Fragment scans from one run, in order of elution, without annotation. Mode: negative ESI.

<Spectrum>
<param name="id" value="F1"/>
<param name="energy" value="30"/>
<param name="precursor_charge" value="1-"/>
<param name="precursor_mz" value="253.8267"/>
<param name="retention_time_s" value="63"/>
<x>217.8498 237.8707</x>
<RelativeIntensity>1.000 0.047</RelativeIntensity>
</Spectrum>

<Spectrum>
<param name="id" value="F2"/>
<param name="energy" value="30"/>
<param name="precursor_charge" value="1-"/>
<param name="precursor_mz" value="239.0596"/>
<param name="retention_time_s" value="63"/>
<x>83.0127 116.9276 138.0314 151.1120 154.0628 165.9681 167.1071 167.1434 194.9051 195.1385 223.0280</x>
<RelativeIntensity>0.256 0.048 0.064 0.510 0.219 0.040 0.178 0.056 0.102 1.000 0.742</RelativeIntensity>
</Spectrum>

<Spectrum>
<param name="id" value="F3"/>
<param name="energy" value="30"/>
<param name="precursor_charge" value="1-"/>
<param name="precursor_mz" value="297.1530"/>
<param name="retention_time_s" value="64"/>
<x>102.8746 110.8527 179.2016 181.1270 244.9590 250.2908 261.8925 279.8563 297.1529</x>
<RelativeIntensity>0.020 0.021 0.023 0.020 0.023 0.021 0.111 0.034 1.000</RelativeIntensity>
</Spectrum>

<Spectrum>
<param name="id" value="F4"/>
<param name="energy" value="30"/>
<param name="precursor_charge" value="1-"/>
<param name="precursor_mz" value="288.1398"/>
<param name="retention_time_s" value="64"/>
<x>116.9274 162.0348 202.0292 225.2753 245.0851</x>
<RelativeIntensity>0.256 0.169 0.243 0.158 1.000</RelativeIntensity>
</Spectrum>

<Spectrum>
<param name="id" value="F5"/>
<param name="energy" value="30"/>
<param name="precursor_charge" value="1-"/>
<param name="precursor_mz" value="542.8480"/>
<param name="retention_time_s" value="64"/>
<x>66.0833 115.1364 138.1121 222.7575 355.7089 441.3474</x>
<RelativeIntensity>0.869 0.766 0.877 0.864 0.830 1.000</RelativeIntensity>
</Spectrum>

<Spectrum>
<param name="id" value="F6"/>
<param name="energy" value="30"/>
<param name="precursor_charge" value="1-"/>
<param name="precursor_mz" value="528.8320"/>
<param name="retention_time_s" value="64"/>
<x>50.0510 58.0895 162.0394 164.1497 213.2073 213.2197 287.0036 328.7312 422.5080 434.5100</x>
<RelativeIntensity>0.148 0.183 0.171 0.203 0.310 1.000 0.176 0.164 0.181 0.163</RelativeIntensity>
</Spectrum>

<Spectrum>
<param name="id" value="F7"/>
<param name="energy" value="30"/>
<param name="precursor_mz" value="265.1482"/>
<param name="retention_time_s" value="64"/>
<x>57.0388 72.9589 96.9590 103.1358 116.9278 210.0580 210.0704 210.0784 219.8454 265.1476</x>
<RelativeIntensity>0.056 0.056 0.151 0.066 0.052 0.594 0.267 0.085 0.138 1.000</RelativeIntensity>
</Spectrum>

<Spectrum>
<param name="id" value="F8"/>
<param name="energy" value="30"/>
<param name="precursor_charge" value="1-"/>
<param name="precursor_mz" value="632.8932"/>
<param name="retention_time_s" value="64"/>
<x>86.1168 115.8386 115.9198 158.9751 171.0327 210.1909 210.2031 211.1729 260.1082 304.2924 358.1988 380.1781 423.7965 432.8245 495.4455 504.2530 524.2377 544.9747</x>
<RelativeIntensity>0.082 0.071 0.137 0.094 0.070 0.299 1.000 0.073 0.074 0.076 0.073 0.070 0.078 0.085 0.081 0.085 0.071 0.076</RelativeIntensity>
</Spectrum>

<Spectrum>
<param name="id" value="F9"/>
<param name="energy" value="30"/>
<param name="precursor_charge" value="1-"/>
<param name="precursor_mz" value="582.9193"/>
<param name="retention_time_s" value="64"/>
<x>52.9914 112.0249 134.0255 140.8499 145.1166 200.9278 233.8133 336.7614 377.7362 398.8378 455.2085</x>
<RelativeIntensity>0.836 0.839 0.792 0.813 0.926 0.873 1.000 0.776 0.903 0.910 0.865</RelativeIntensity>
</Spectrum>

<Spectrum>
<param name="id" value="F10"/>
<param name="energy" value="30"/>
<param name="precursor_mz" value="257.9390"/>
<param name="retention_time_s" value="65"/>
<x>219.8451 221.8419 257.9389</x>
<RelativeIntensity>0.438 1.000 0.099</RelativeIntensity>
</Spectrum>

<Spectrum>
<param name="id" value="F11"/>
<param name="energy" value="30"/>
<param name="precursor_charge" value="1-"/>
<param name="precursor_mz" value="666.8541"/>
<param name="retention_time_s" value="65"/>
<x>53.0801 115.9194 158.9749 173.7908 184.1160 210.0695 210.0801 480.6765</x>
<RelativeIntensity>0.056 0.116 0.073 0.066 0.064 1.000 0.134 0.061</RelativeIntensity>
</Spectrum>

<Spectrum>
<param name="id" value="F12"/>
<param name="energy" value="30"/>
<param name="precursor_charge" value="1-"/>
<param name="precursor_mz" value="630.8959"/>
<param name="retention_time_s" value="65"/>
<x>112.0173 155.9634 273.0912 354.2192 367.0968 461.2553</x>
<RelativeIntensity>0.772 0.972 0.807 0.811 0.809 1.000</RelativeIntensity>
</Spectrum>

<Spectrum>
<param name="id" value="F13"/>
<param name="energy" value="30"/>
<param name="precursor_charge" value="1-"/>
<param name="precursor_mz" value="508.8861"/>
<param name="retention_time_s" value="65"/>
<x>51.5039 52.5161 63.1906 97.9024 126.0272 172.3870 210.5304 210.5431 210.5520 302.5935 344.3821</x>
<RelativeIntensity>0.111 0.120 0.111 0.099 0.114 0.118 1.000 0.451 0.115 0.352 0.107</RelativeIntensity>
</Spectrum>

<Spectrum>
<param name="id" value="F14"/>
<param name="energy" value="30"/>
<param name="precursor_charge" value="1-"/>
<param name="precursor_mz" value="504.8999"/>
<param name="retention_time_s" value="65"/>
<x>64.0023 76.9536 80.0491 85.0170 91.1219 124.9903 196.0074 214.1395 282.9351 333.7615 371.0009</x>
<RelativeIntensity>0.183 0.167 0.187 0.154 0.178 0.205 0.224 1.000 0.233 0.207 0.212</RelativeIntensity>
</Spectrum>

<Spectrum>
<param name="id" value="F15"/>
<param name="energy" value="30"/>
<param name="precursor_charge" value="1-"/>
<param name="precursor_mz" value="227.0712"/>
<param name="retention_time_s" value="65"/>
<x>50.9698 67.0699 93.0336 119.1195 121.0286 130.9828 139.1119 146.8176 158.9781 180.0599 183.0042 183.1388 213.1990 227.0710</x>
<RelativeIntensity>0.054 0.058 0.224 0.061 0.367 0.102 0.187 0.062 0.145 0.058 0.237 0.143 0.065 1.000</RelativeIntensity>
</Spectrum>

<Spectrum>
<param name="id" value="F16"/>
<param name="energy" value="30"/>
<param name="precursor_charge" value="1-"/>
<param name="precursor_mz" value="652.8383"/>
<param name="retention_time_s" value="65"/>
<x>55.0337 75.1008 100.9326 103.9682 115.9197 137.1270 162.0078 263.3078 272.7500 353.3622</x>
<RelativeIntensity>0.336 0.359 0.690 0.343 1.000 0.351 0.355 0.393 0.312 0.389</RelativeIntensity>
</Spectrum>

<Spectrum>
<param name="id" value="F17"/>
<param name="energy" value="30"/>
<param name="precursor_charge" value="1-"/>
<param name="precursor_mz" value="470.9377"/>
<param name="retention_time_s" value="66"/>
<x>54.9883 86.9477 156.0578 219.0847 347.7009 435.0457</x>
<RelativeIntensity>0.798 1.000 0.913 0.976 0.974 0.886</RelativeIntensity>
</Spectrum>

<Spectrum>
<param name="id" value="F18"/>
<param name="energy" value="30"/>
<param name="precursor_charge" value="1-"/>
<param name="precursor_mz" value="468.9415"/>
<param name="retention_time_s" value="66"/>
<x>118.8485 189.0070 242.1754 378.9991 395.8768</x>
<RelativeIntensity>1.000 0.813 0.848 0.761 0.792</RelativeIntensity>
</Spectrum>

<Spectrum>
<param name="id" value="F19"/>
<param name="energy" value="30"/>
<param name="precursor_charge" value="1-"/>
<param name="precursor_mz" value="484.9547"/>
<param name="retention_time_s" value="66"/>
<x>172.2009 174.1978 207.7801 354.9467 379.1705 405.1156</x>
<RelativeIntensity>0.915 0.967 0.796 0.998 0.887 1.000</RelativeIntensity>
</Spectrum>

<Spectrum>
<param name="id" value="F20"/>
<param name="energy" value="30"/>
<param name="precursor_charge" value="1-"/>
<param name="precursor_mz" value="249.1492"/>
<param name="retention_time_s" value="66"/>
<x>248.9426 248.9491 248.9731 248.9973 249.0033 249.0417 249.1497</x>
<RelativeIntensity>0.007 0.005 1.000 0.005 0.006 0.006 0.013</RelativeIntensity>
</Spectrum>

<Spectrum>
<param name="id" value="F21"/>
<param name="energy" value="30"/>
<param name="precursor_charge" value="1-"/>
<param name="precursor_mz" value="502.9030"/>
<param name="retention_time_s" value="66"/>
<x>61.9915 186.8367 193.9831 325.7303 335.0493 402.2101</x>
<RelativeIntensity>1.000 0.812 0.785 0.769 0.804 0.833</RelativeIntensity>
</Spectrum>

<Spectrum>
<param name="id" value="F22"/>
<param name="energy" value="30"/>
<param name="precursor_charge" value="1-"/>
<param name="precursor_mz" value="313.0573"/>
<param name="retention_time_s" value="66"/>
<x>83.1019 91.0209 166.8460 213.8944 218.0407 243.8200</x>
<RelativeIntensity>0.194 0.219 0.171 1.000 0.175 0.214</RelativeIntensity>
</Spectrum>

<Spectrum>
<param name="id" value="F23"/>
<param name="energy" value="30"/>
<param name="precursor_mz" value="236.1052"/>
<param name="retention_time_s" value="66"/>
<x>61.9873 84.9026 87.9241 121.9658 121.9715 178.9106 192.1159 199.8517 200.8509 236.1049</x>
<RelativeIntensity>0.354 0.087 0.120 0.092 0.096 0.153 0.171 0.109 0.134 1.000</RelativeIntensity>
</Spectrum>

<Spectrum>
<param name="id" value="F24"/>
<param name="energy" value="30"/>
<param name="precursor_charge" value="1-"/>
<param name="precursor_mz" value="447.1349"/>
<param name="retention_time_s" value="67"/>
<x>115.0245 212.0663 212.0792 411.1605 447.1339</x>
<RelativeIntensity>0.066 0.259 0.287 0.081 1.000</RelativeIntensity>
</Spectrum>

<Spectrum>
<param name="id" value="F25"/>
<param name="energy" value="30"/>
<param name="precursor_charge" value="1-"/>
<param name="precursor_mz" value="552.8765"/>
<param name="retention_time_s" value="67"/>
<x>181.1951 210.1436 210.1561 316.8796 445.3169 489.8892 495.7500</x>
<RelativeIntensity>0.092 0.563 1.000 0.111 0.094 0.105 0.101</RelativeIntensity>
</Spectrum>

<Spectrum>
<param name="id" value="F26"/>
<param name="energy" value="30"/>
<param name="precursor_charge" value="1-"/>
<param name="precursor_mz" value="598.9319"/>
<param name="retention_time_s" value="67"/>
<x>108.1495 108.9093 135.8368 214.9971 306.0983 328.3976 346.9769 372.7639 405.4069 444.8343 452.9954 591.5210</x>
<RelativeIntensity>0.909 0.813 0.854 0.905 1.000 0.862 0.875 0.826 0.900 0.892 0.857 0.966</RelativeIntensity>
</Spectrum>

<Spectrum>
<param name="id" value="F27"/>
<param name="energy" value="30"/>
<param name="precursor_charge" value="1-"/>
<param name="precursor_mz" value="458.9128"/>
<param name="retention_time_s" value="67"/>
<x>50.9085 64.0378 94.0336 198.9747 211.9888 212.0012 215.0292 228.1371 270.9485</x>
<RelativeIntensity>0.171 0.193 0.166 0.153 1.000 0.396 0.169 0.167 0.194</RelativeIntensity>
</Spectrum>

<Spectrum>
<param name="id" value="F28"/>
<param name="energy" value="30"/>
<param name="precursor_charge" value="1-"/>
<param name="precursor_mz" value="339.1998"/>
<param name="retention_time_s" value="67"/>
<x>53.9968 87.0725 100.9326 115.9198 116.9276 158.9747 323.9608 339.1997</x>
<RelativeIntensity>0.042 0.037 0.108 0.143 0.139 0.090 0.055 1.000</RelativeIntensity>
</Spectrum>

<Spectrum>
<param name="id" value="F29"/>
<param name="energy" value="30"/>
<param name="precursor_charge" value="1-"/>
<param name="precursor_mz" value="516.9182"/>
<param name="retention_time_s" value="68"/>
<x>61.8847 121.0155 140.8983 199.0757 253.0700 305.1185 317.1174 347.8615 411.1620</x>
<RelativeIntensity>0.239 0.264 0.228 1.000 0.268 0.833 0.379 0.275 0.367</RelativeIntensity>
</Spectrum>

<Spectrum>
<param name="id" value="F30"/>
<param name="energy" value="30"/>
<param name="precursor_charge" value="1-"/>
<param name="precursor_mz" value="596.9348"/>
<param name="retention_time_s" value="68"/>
<x>84.8804 116.0109 143.0227 184.2015 245.0597 247.2990 335.3714 346.0735</x>
<RelativeIntensity>0.813 0.786 0.937 0.987 0.948 0.974 1.000 0.989</RelativeIntensity>
</Spectrum>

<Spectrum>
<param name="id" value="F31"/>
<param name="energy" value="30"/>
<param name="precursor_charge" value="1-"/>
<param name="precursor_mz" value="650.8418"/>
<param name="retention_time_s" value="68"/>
<x>100.9327 115.9199 158.9746 173.8888 194.1673 213.0504 213.0626 222.1189 230.0056 267.8367 278.0588 297.8180 390.0388</x>
<RelativeIntensity>0.443 0.406 0.403 0.184 0.185 0.307 1.000 0.161 0.154 0.175 0.141 0.174 0.182</RelativeIntensity>
</Spectrum>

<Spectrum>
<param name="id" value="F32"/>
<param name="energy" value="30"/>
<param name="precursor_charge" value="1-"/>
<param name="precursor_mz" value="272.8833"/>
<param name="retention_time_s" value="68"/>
<x>54.0001 116.9276 139.1711 139.9684 145.0863 146.0271 210.0977 210.1102 219.2562 240.8710 254.1330 272.8833</x>
<RelativeIntensity>0.081 0.982 0.084 0.077 0.075 0.073 0.277 1.000 0.072 0.490 0.074 0.255</RelativeIntensity>
</Spectrum>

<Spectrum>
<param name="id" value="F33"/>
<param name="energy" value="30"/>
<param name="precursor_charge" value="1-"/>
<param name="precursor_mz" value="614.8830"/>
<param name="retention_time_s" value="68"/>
<x>66.0707 86.1166 95.9846 99.8827 161.9352 177.8411 391.4030</x>
<RelativeIntensity>0.779 0.852 0.907 0.798 0.780 0.860 1.000</RelativeIntensity>
</Spectrum>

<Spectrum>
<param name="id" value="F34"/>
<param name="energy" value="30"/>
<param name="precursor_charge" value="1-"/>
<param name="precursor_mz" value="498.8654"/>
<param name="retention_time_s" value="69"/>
<x>149.0583 159.9262 329.0180 380.9442 413.1589</x>
<RelativeIntensity>0.810 0.832 0.907 0.951 1.000</RelativeIntensity>
</Spectrum>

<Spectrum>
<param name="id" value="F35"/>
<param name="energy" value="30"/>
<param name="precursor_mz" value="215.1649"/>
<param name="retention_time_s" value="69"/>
<x>59.0096 86.0334 93.9308 113.0787 116.9276 116.9611 150.9875 154.9468 161.9067 168.9984 176.9484 177.9023 178.9025 178.9453 179.8983 182.8551 182.8614 197.1183 215.1650</x>
<RelativeIntensity>0.111 0.098 0.115 0.100 0.159 0.115 0.108 0.241 0.109 0.146 0.189 0.285 0.259 0.187 0.160 0.600 1.000 0.173 0.792</RelativeIntensity>
</Spectrum>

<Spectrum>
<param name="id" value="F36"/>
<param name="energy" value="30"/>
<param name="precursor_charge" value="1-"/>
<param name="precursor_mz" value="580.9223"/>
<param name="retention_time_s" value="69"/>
<x>51.0042 101.8965 127.0527 138.9279 491.1309 502.4211</x>
<RelativeIntensity>0.792 0.952 0.865 0.943 1.000 0.987</RelativeIntensity>
</Spectrum>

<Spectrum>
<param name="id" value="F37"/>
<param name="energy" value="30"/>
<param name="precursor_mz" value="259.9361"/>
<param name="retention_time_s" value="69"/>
<x>61.9857 71.1028 99.9251 146.9476 158.0712 201.8580 210.1868 259.9360</x>
<RelativeIntensity>0.063 0.061 0.065 0.060 0.070 0.312 1.000 0.902</RelativeIntensity>
</Spectrum>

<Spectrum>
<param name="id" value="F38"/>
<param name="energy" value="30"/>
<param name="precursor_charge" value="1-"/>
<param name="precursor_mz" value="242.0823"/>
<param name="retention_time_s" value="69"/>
<x>61.9872 87.9387 93.9499 103.8552 127.1101 128.0663 174.9555 181.1591 196.9009 210.0733 210.0867 224.1655 225.1494 242.0819</x>
<RelativeIntensity>0.257 0.047 0.044 0.054 0.043 0.048 0.074 0.269 0.176 0.553 0.281 0.076 0.750 1.000</RelativeIntensity>
</Spectrum>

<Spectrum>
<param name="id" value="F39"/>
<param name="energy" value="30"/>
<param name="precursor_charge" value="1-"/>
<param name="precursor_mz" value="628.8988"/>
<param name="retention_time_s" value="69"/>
<x>100.9328 126.9265 229.9209 391.3743 502.3069 506.3412 566.2583 598.3018</x>
<RelativeIntensity>0.850 0.760 0.773 0.841 0.729 1.000 0.744 0.807</RelativeIntensity>
</Spectrum>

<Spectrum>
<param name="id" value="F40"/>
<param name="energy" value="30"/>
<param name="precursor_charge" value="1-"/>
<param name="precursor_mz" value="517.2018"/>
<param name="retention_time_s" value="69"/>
<x>111.0691 199.0757 211.0755 261.2352 305.1183 313.3336 317.1187 353.2834 390.2916 411.1605 423.1613 434.2032 517.2018</x>
<RelativeIntensity>0.217 1.000 0.271 0.225 0.642 0.217 0.493 0.240 0.249 0.343 0.384 0.232 0.349</RelativeIntensity>
</Spectrum>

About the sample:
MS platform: Thermo Q Exactive HF-X Orbitrap
Preparation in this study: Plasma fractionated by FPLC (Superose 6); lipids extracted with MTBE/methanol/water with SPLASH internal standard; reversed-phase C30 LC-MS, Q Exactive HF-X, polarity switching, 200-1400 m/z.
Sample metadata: method: reversed phase C30, polarity switching; run type: pooled QC; material: Blood (plasma); sample source: Plasma VLDL Fraction; sec fraction: QC Pool
Project: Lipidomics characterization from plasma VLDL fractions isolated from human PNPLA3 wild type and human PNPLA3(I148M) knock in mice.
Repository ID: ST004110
